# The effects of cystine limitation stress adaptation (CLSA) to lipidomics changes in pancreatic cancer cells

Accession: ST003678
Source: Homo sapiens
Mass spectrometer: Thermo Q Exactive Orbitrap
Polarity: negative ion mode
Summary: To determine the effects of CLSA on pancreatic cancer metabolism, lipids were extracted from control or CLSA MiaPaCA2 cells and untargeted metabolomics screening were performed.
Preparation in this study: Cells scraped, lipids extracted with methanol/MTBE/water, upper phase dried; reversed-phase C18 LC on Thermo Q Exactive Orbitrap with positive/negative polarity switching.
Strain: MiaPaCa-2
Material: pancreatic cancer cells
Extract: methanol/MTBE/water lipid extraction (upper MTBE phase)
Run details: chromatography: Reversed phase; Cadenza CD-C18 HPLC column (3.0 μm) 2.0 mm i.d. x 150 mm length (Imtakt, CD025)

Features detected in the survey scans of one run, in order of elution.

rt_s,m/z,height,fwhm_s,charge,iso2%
369,533.169,7.6e4,25,-,-
369,549.164,7.0e4,32,-,-
371,271.228,5.5e5,21,1,-
371,299.223,8.5e4,21,-,-
371,442.281,7.6e4,16,-,-
371,545.223,6.8e4,20,-,-
371,554.248,6.4e4,20,-,-
371,311.223,6.3e4,43,-,-
371,478.193,6.2e4,26,-,-
371,199.135,6.2e4,19,-,-
374,506.287,1.4e5,17,-,-
374,373.113,9.3e4,7,-,-
374,453.198,6.9e4,19,-,-
374,281.026,6.3e4,14,-,-
374,351.009,6.0e4,54,-,-
374,549.218,5.9e4,53,-,-
374,501.197,5.8e4,20,-,-
374,264.992,5.6e4,18,-,-
376,464.315,4.8e5,19,1,-
376,299.259,2.7e5,19,1,-
376,555.267,7.2e4,18,-,-
376,472.883,6.5e4,51,-,-
376,561.219,5.8e4,24,-,-
376,447.150,5.5e4,45,-,-
379,537.367,1.6e5,13,-,-
379,191.947,6.3e4,79,-,-
381,466.294,7.5e4,12,-,-
381,390.269,7.3e4,15,-,-
381,507.245,7.1e4,57,-,-
381,406.136,5.9e4,12,-,-
381,530.325,5.7e4,9,-,-
381,497.224,5.6e4,26,-,-
381,247.001,5.5e4,34,-,-
383,344.281,1.9e5,19,-,-
383,219.088,1.1e5,32,-,-
383,498.220,7.2e4,32,-,-
383,424.146,6.9e4,51,-,-
383,595.320,6.8e4,16,-,-
385,297.244,3.0e5,26,-,-
385,185.046,1.9e5,61,-,-
385,510.219,1.7e5,37,-,-
385,476.877,1.3e5,25,-,-
385,273.017,1.3e5,90,-,-
385,213.039,1.2e5,20,-,-
385,385.151,1.0e5,23,-,-
385,517.229,9.2e4,30,-,-
385,538.254,8.8e4,25,-,-
385,165.056,8.8e4,32,-,-
385,531.245,8.3e4,30,-,-
385,343.249,7.9e4,19,-,-
385,341.124,7.9e4,40,-,-
385,323.135,7.8e4,19,-,-
385,257.176,7.7e4,35,-,-
385,405.214,7.6e4,31,-,-
385,335.171,7.0e4,31,-,-
388,305.125,5.3e5,30,1,-
388,363.167,3.5e5,26,-,-
388,316.948,3.3e5,23,-,-
388,255.088,2.9e5,28,-,-
388,447.224,2.7e5,30,-,-
388,475.219,2.6e5,26,-,-
388,433.209,2.0e5,30,-,-
388,373.187,1.9e5,26,-,-
388,481.229,1.9e5,24,-,-
388,357.156,1.9e5,20,-,-
388,299.150,1.8e5,26,-,-
388,526.214,1.8e5,19,-,-
388,393.177,1.8e5,30,-,-
388,345.119,1.7e5,23,-,-
388,152.979,1.7e5,166,-,-
388,461.240,1.7e5,23,-,-
388,492.210,1.6e5,14,-,-
388,307.140,1.5e5,32,-,-
388,231.124,1.4e5,16,-,-
388,451.182,1.4e5,21,-,-
388,285.098,1.4e5,35,-,-
388,450.162,1.3e5,30,-,-
388,289.166,1.3e5,23,-,-
388,233.103,1.3e5,45,-,-
388,290.133,1.3e5,35,-,-
388,378.919,1.3e5,17,-,-
388,375.203,1.3e5,11,-,-
388,346.159,1.3e5,17,-,-
388,415.162,1.2e5,16,-,-
388,431.156,1.2e5,38,-,-
388,275.150,1.2e5,28,-,-
388,407.157,1.1e5,40,-,-
388,489.235,1.1e5,19,-,-
388,293.176,1.1e5,21,-,-
388,429.214,1.0e5,21,-,-
388,451.219,1.0e5,23,-,-
388,599.322,1.0e5,19,-,-
388,341.161,9.9e4,32,-,-
388,274.138,9.3e4,28,-,-
388,563.273,7.3e4,33,-,-
388,577.251,5.5e4,17,-,-
388,524.235,5.2e4,20,-,-
391,257.103,5.4e5,28,-,-
391,143.072,5.2e5,286,-,-
391,331.140,4.4e5,26,-,-
391,336.255,4.2e5,17,-,-
391,452.178,4.1e5,21,-,-
391,407.193,3.7e5,23,-,-
391,333.156,3.6e5,35,-,-
391,939.134,3.3e5,12,-,-
391,417.177,2.9e5,24,-,-
391,290.249,2.9e5,17,-,-
391,391.198,2.8e5,26,-,-
391,405.177,2.8e5,26,-,-
391,378.141,2.7e5,19,-,-
391,509.224,2.4e5,21,-,-
391,229.072,2.4e5,32,-,-
391,215.057,2.3e5,28,-,-
391,350.110,2.2e5,38,-,-
391,321.119,2.2e5,28,-,-
391,379.162,2.2e5,30,-,-
391,396.152,2.2e5,17,-,-
391,311.179,2.2e5,17,-,-
391,289.093,2.2e5,32,-,-
391,433.172,2.1e5,32,-,-
391,217.109,2.1e5,28,-,-
391,454.194,2.0e5,17,-,-
391,329.125,1.9e5,24,-,-
391,318.128,1.9e5,41,-,-
391,245.067,1.9e5,21,-,-
391,285.135,1.9e5,24,-,-
391,553.250,1.8e5,26,-,-
391,301.093,1.8e5,23,-,-
391,380.156,1.8e5,20,-,-
391,389.146,1.8e5,28,-,-
391,226.967,1.8e5,26,-,-
391,305.161,1.7e5,26,-,-
391,465.198,1.6e5,16,-,-
391,445.208,1.5e5,26,-,-
391,189.041,1.5e5,16,-,-
391,338.110,1.4e5,19,-,-
391,420.197,1.4e5,28,-,-
391,371.172,1.4e5,19,-,-
391,508.204,1.4e5,19,-,-
391,482.188,1.4e5,24,-,-
391,346.125,1.3e5,21,-,-
391,459.224,1.3e5,30,-,-
391,435.224,1.3e5,26,-,-
391,421.172,1.3e5,34,-,-
391,277.129,1.3e5,18,-,-
391,253.108,1.3e5,28,-,-
391,419.156,1.3e5,25,-,-
391,595.298,1.3e5,16,-,-
391,283.192,1.2e5,27,-,-
391,429.177,1.2e5,19,-,-
391,496.204,1.2e5,21,-,-
391,425.159,1.2e5,16,-,-
391,443.193,1.2e5,12,-,-
391,264.934,1.2e5,18,-,-
391,341.005,1.2e5,21,-,-
391,331.177,1.1e5,14,-,-
391,351.122,1.1e5,12,-,-
391,387.203,1.1e5,17,-,-
391,348.130,1.1e5,15,-,-
391,326.904,1.1e5,30,-,-
391,337.178,1.1e5,19,-,-
391,627.290,1.1e5,21,-,-
391,521.224,1.0e5,37,-,-
391,275.077,1.0e5,28,-,-
391,233.067,7.8e4,28,-,-
391,438.198,6.7e4,43,-,-
391,468.173,6.6e4,39,-,-
391,363.130,6.4e4,30,-,-
391,156.997,5.9e4,24,-,-
391,603.267,5.2e4,27,-,-
395,375.167,5.5e5,26,-,-
395,463.219,5.1e5,24,-,-
395,161.046,3.7e5,18,-,-
395,436.182,3.0e5,17,-,-
395,317.161,3.0e5,30,-,-
395,455.411,2.6e5,17,-,-
395,315.109,2.5e5,30,-,-
395,375.131,2.3e5,23,-,-
395,283.119,2.3e5,25,-,-
395,328.135,2.3e5,24,-,-
395,373.151,2.3e5,34,-,-
395,387.287,2.3e5,18,-,-
395,334.115,2.2e5,18,-,-
395,491.214,2.2e5,22,-,-
395,392.156,2.1e5,20,-,-
395,431.193,2.1e5,27,-,-
395,461.204,2.1e5,30,-,-
395,466.193,2.0e5,12,-,-
395,401.182,2.0e5,30,-,-
395,384.936,1.7e5,13,-,-
395,343.122,1.7e5,12,-,-
395,480.210,1.7e5,13,-,-
395,423.188,1.6e5,21,-,-
395,505.265,1.6e5,22,-,-
395,291.109,1.6e5,21,-,-
395,322.115,1.5e5,12,-,-
395,253.145,1.5e5,15,-,-
395,394.136,1.5e5,37,-,-
395,241.145,1.5e5,22,-,-
395,465.235,1.5e5,20,-,-
